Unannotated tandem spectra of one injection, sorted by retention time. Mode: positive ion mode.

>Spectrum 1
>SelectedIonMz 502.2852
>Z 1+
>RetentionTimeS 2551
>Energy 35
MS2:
177.043: 30
323.118: 999

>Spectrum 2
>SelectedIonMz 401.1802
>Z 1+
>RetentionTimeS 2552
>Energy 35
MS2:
147.119: 102
167.151: 94
190.985: 63
234.822: 83
253.017: 46
309.065: 229
333.294: 51
339.253: 69
351.234: 73
353.154: 72
355.146: 503
356.103: 213
357.239: 78
365.143: 54
369.327: 255
371.192: 96
373.246: 82
383.177: 999

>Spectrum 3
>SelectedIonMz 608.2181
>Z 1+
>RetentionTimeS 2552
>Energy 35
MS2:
181.045: 167
205.035: 809
230.840: 87
247.197: 805
271.084: 171
289.177: 728
306.932: 109
357.066: 69
375.126: 314
392.342: 118
393.077: 999
410.408: 92
411.065: 204
427.906: 122
428.770: 702
446.193: 180
589.698: 58
590.620: 64

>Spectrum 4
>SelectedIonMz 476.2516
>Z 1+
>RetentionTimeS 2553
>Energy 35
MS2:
380.952: 32
422.927: 999
440.147: 42
440.871: 192

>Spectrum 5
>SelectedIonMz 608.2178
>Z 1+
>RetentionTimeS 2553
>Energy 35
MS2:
180.958: 205
189.045: 46
193.063: 46
205.004: 660
230.945: 106
247.164: 626
271.188: 173
289.140: 590
307.089: 53
374.943: 232
393.029: 999
410.076: 57
410.908: 181
428.771: 777
446.100: 72
536.778: 47
590.214: 74
591.365: 49

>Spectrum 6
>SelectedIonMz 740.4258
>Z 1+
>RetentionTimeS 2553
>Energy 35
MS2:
265.016: 30
309.169: 21
353.157: 24
473.274: 28
517.160: 32
561.175: 999

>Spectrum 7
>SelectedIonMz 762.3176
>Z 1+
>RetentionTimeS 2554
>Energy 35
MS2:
281.074: 147
435.960: 133
462.145: 182
527.447: 117
563.272: 264
564.061: 299
580.849: 117
582.100: 701
600.315: 488
641.587: 365
709.188: 328
712.601: 246
716.446: 142
718.522: 141
723.598: 166
739.822: 237
743.993: 999
744.702: 133

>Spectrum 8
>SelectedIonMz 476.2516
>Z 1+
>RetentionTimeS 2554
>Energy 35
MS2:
382.069: 27
423.355: 156
424.024: 999
441.852: 260

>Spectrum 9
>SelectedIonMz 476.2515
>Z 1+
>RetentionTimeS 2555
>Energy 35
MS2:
423.935: 999
441.179: 42
441.937: 208

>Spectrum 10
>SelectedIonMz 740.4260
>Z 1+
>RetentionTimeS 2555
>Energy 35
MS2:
309.151: 39
353.113: 20
473.056: 27
517.313: 20
561.120: 999

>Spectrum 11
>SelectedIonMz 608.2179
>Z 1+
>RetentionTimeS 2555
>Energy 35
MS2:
181.100: 169
189.110: 75
193.104: 81
205.048: 827
230.901: 75
247.160: 694
249.003: 75
271.182: 220
289.108: 566
307.129: 70
375.054: 224
392.363: 160
393.121: 999
410.286: 72
411.067: 193
428.750: 679
446.036: 106
590.311: 69

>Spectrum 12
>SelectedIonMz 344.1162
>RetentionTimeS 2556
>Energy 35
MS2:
121.884: 32
162.852: 43
165.048: 335
223.043: 999
255.051: 110
326.126: 353
326.800: 934

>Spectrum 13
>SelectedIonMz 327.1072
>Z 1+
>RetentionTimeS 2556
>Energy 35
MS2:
161.021: 122
164.992: 297
214.950: 295
227.977: 117
232.955: 205
250.985: 124
262.243: 110
266.826: 215
268.208: 171
269.161: 266
270.176: 661
281.108: 400
283.281: 105
291.020: 179
295.155: 621
299.238: 319
309.118: 999
312.147: 148

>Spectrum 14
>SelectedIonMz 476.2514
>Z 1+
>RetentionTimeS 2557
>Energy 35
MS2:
382.105: 31
423.299: 196
424.013: 999
440.786: 28
441.796: 274

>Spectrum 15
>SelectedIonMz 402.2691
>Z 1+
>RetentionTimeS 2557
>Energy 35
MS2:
385.118: 999

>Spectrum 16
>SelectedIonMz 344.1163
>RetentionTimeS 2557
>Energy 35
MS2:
162.944: 30
164.911: 250
223.032: 999
255.040: 112
326.052: 215
326.734: 828

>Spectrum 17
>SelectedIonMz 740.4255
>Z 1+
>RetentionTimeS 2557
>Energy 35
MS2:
265.004: 23
309.151: 30
353.184: 23
397.106: 21
473.265: 36
517.307: 28
561.149: 999

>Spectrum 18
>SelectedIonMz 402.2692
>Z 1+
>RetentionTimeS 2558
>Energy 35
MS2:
384.686: 127
385.295: 999

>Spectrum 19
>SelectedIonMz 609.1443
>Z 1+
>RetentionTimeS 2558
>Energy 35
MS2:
271.111: 999
428.762: 23
433.061: 59

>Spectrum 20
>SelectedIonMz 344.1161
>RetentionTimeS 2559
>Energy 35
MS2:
162.916: 23
165.027: 229
223.082: 999
255.055: 98
326.752: 826

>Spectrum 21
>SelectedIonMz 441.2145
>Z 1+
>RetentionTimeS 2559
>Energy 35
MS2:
193.201: 63
205.125: 63
229.118: 29
245.089: 199
261.217: 52
270.907: 120
279.177: 77
289.099: 702
303.237: 45
337.189: 32
355.372: 64
395.132: 39
397.305: 999
413.187: 32
422.441: 45
423.139: 157
424.248: 31
431.919: 29

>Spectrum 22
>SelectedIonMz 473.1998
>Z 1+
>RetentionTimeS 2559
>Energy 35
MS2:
293.237: 179
294.114: 252
308.944: 130
311.247: 169
321.228: 240
367.186: 152
386.935: 151
392.963: 260
403.159: 124
415.045: 175
417.093: 128
428.225: 188
429.136: 635
445.359: 199
454.247: 430
455.153: 999
455.997: 300
463.744: 184

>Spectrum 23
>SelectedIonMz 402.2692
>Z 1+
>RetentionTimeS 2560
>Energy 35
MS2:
385.153: 999

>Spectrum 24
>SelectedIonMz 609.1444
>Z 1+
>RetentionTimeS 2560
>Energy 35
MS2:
271.111: 999
433.092: 55

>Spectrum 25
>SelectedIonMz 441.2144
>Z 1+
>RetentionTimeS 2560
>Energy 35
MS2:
193.118: 54
204.258: 44
205.161: 54
226.898: 49
245.014: 96
271.072: 89
276.213: 24
279.115: 95
289.072: 539
353.147: 46
354.381: 24
355.240: 89
376.829: 79
380.828: 25
397.303: 999
405.289: 33
423.165: 188
424.275: 82

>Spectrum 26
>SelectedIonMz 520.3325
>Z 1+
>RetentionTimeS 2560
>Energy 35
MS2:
429.204: 144
503.145: 999

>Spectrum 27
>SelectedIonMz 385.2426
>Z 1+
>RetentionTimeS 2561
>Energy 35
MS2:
133.015: 999
146.965: 950
175.004: 44
176.980: 539
190.853: 272
204.912: 147
208.870: 44
221.052: 298
223.192: 559
253.204: 105
264.957: 173
276.906: 78
297.202: 426
309.081: 227
341.205: 409
349.151: 52
353.342: 131
367.089: 388

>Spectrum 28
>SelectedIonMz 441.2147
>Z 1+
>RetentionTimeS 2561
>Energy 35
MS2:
193.053: 49
205.071: 53
206.228: 51
228.947: 43
235.241: 41
244.902: 105
261.208: 42
271.054: 55
277.247: 46
279.214: 157
289.039: 569
294.212: 108
295.319: 38
351.312: 55
397.217: 999
423.283: 254
424.221: 150
425.978: 52

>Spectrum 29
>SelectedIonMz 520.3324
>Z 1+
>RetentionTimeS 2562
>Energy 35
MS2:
429.302: 159
503.133: 999

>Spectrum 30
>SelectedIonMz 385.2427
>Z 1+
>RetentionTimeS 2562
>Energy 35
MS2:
133.038: 662
147.014: 999
177.123: 456
189.883: 32
190.871: 146
205.069: 160
209.065: 45
221.117: 298
223.156: 403
234.828: 87
253.239: 75
265.085: 113
278.880: 97
297.200: 405
309.085: 90
341.145: 292
366.755: 62
367.357: 27

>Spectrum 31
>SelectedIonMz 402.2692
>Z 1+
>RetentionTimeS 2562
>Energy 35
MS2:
385.162: 424
386.143: 999

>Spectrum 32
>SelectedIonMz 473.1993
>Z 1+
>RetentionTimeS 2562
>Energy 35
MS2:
207.039: 262
211.121: 75
225.195: 124
240.942: 59
294.107: 137
325.256: 70
326.275: 81
327.358: 72
366.944: 132
369.823: 88
377.124: 97
399.933: 174
415.355: 122
417.071: 75
429.170: 999
444.268: 76
455.129: 679
456.230: 380

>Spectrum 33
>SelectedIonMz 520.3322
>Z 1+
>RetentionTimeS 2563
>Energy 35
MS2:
429.190: 146
503.249: 999

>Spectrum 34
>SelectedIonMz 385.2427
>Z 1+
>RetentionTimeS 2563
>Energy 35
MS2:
132.974: 722
147.022: 999
175.075: 56
177.117: 576
179.175: 41
190.113: 47
191.010: 222
205.018: 133
209.128: 60
220.968: 278
223.162: 525
234.824: 78
253.158: 86
264.955: 209
297.151: 433
309.192: 153
341.158: 325
366.986: 128

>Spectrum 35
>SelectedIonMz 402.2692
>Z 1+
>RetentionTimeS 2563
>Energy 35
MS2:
385.130: 416
386.187: 999

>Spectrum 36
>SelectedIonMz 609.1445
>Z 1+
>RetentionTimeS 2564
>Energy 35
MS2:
271.057: 789
272.031: 999
433.124: 28
434.027: 84

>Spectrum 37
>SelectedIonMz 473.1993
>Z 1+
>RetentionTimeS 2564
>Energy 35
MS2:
177.093: 161
207.062: 144
225.034: 245
260.937: 138
303.136: 91
309.233: 95
311.263: 102
317.342: 119
329.387: 92
339.121: 121
387.333: 294
399.010: 90
429.261: 565
437.343: 257
455.304: 999
456.148: 349
463.708: 95
464.336: 122

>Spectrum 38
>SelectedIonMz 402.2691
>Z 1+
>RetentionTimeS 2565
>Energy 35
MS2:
385.169: 645
386.262: 999

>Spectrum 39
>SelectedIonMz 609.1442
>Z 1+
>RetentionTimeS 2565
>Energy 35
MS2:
271.033: 864
272.095: 999
433.107: 33
434.157: 84

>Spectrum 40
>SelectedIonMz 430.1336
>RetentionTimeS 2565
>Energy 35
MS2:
133.016: 102
146.868: 133
190.889: 43
213.155: 43
230.974: 102
248.860: 123
268.170: 67
270.301: 111
278.903: 89
360.210: 41
361.324: 72
374.326: 51
377.110: 53
383.990: 91
385.344: 999
394.426: 104
399.155: 51
403.141: 44

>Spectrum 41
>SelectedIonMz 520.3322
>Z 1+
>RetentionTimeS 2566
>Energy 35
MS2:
429.417: 32
430.255: 122
504.150: 999

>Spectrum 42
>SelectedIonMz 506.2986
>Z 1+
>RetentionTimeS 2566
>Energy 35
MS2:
147.027: 25
190.931: 27
235.123: 35
278.890: 34
411.126: 68
424.905: 39
453.063: 999

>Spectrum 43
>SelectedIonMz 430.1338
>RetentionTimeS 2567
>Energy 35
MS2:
133.051: 28
146.920: 92
177.049: 60
190.902: 74
221.101: 77
230.958: 116
248.740: 64
251.287: 73
278.973: 46
310.145: 41
354.975: 34
368.767: 35
376.662: 59
380.149: 34
385.260: 999
394.937: 40
401.199: 74
413.435: 46

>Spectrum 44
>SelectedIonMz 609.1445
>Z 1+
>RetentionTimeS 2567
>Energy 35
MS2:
271.080: 872
272.089: 999
433.211: 42
434.123: 74

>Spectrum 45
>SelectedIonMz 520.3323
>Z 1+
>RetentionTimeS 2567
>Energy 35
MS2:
429.244: 54
430.194: 142
503.353: 308
504.188: 999

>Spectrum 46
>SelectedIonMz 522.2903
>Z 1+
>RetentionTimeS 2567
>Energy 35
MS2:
430.142: 35
431.265: 142
468.946: 22
504.380: 179
505.275: 999

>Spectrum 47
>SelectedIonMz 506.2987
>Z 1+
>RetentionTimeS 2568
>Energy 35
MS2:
147.001: 29
190.978: 30
235.055: 35
278.963: 22
411.018: 63
453.053: 999

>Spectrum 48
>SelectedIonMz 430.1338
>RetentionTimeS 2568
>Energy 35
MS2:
126.949: 25
133.076: 38
147.083: 21
164.802: 21
177.142: 55
220.843: 20
231.101: 57
248.790: 172
266.932: 23
309.274: 31
352.143: 22
376.677: 40
385.159: 999
395.092: 83
412.429: 95

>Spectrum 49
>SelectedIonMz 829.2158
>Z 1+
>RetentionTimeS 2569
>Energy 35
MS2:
286.126: 77
301.081: 999

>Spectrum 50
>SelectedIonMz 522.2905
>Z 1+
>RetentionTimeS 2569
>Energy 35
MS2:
430.267: 44
431.305: 132
504.310: 141
505.260: 999

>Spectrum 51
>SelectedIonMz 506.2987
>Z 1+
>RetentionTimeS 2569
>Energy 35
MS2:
235.016: 21
412.021: 46
454.097: 999

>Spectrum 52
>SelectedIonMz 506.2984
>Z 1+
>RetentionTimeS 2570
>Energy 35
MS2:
146.987: 27
191.073: 41
234.994: 39
279.079: 30
410.954: 75
452.517: 118
453.181: 999

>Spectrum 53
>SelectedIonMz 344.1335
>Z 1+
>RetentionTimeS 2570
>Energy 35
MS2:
122.025: 21
164.975: 75
223.032: 999
254.970: 103

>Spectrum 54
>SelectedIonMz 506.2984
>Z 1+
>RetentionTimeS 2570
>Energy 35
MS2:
147.035: 23
190.835: 25
412.119: 59
453.449: 126
454.110: 999

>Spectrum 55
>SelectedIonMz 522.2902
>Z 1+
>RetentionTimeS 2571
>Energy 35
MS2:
429.219: 21
430.347: 30
431.321: 75
468.754: 21
504.316: 189
505.293: 999

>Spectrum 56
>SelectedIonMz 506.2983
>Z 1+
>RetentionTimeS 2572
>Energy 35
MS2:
412.186: 47
454.040: 999

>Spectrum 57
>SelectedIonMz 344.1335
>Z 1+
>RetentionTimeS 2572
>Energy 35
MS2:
165.070: 29
223.158: 999
255.148: 78
325.192: 47
326.178: 49
327.023: 43
329.312: 26

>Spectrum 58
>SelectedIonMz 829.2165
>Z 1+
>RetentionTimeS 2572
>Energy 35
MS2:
285.992: 82
301.062: 999

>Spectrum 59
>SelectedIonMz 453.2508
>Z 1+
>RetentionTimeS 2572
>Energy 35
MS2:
147.034: 999
189.100: 89
191.074: 671
233.220: 25
234.958: 393
279.023: 176
291.103: 130
299.168: 22
323.037: 27
325.335: 25
365.257: 24
393.098: 45
409.074: 34
410.335: 22
411.045: 246
435.180: 175
436.178: 52
444.133: 47

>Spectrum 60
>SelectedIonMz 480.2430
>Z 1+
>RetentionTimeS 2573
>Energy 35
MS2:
150.999: 61
254.976: 58
305.213: 111
319.077: 79
331.199: 76
360.326: 60
389.818: 66
405.111: 68
407.187: 71
408.075: 63
418.447: 65
420.368: 289
444.108: 210
452.296: 256
462.093: 580
463.320: 999
466.443: 58
471.202: 89

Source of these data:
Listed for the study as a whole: Petroselinum crispum, blank sample
Acquired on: LTQ-FT (Thermo Fisher Scientific)
Run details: treatment: greenhouse grown; tissue: shoot; organism: Petroselinum crispum; cultivar: Paramount
Study: LC-MS analysis of parsley
Repository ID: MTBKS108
